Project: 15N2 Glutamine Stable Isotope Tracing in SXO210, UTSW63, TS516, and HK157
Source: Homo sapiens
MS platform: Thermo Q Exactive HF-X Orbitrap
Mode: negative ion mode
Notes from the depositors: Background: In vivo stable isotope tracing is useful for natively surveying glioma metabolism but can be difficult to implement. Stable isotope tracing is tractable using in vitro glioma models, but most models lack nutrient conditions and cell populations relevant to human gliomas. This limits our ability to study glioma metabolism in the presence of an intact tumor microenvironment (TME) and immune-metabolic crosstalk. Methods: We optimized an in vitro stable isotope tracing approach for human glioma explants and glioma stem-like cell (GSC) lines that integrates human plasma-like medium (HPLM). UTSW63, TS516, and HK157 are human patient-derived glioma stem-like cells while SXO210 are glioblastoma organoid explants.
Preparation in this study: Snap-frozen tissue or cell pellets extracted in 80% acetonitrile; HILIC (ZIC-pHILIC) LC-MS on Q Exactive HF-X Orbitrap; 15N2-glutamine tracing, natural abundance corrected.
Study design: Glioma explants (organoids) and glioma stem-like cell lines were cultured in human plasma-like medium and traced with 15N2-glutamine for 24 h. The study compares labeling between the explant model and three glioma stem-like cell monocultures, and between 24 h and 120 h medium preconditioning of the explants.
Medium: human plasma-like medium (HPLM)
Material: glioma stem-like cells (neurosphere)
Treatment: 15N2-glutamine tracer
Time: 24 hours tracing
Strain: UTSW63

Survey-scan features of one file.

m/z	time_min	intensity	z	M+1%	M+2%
163.061	1.09	4.1e5	-	-	-
137.024	1.09	1.4e5	-	-	-
212.075	1.09	8.3e4	-	-	-
699.497	1.09	7.5e4	-	-	-
242.176	1.11	5.3e5	-	-	-
473.282	1.11	4.5e5	1	37	-
790.561	1.11	3.8e5	1	58	25
239.059	1.11	3.5e5	-	-	-
752.560	1.11	3.4e5	1	55	26
305.248	1.11	3.1e5	-	-	-
269.248	1.11	3.1e5	-	-	-
309.279	1.11	2.5e5	1	17	-
75.009	1.11	2.5e5	-	-	-
416.022	1.11	2.4e5	-	-	-
716.524	1.11	2.1e5	1	50	-
241.049	1.11	2.0e5	-	-	-
220.083	1.11	2.0e5	-	-	-
842.592	1.11	1.8e5	1	49	-
267.233	1.11	1.7e5	-	-	-
277.217	1.11	1.6e5	-	-	-
719.487	1.11	1.5e5	-	-	-
305.179	1.11	1.3e5	-	-	-
740.523	1.11	1.3e5	1	41	-
319.194	1.11	1.2e5	-	-	-
543.296	1.11	1.1e5	-	-	-
295.264	1.11	1.1e5	-	-	-
169.029	1.11	9.8e4	-	-	-
868.608	1.11	9.6e4	1	53	-
367.358	1.11	8.9e4	-	-	-
186.113	1.11	8.6e4	-	-	-
846.587	1.11	7.5e4	-	-	-
225.025	1.11	7.4e4	-	-	-
187.097	1.11	6.5e4	-	-	-
311.974	1.11	6.4e4	-	-	-
337.311	1.11	6.2e4	-	-	-
321.210	1.11	6.0e4	-	-	-
70.817	1.11	5.9e4	-	-	-
776.581	1.11	5.3e4	-	-	-
795.573	1.11	5.0e4	-	-	-
241.217	1.12	5.2e5	1	17	-
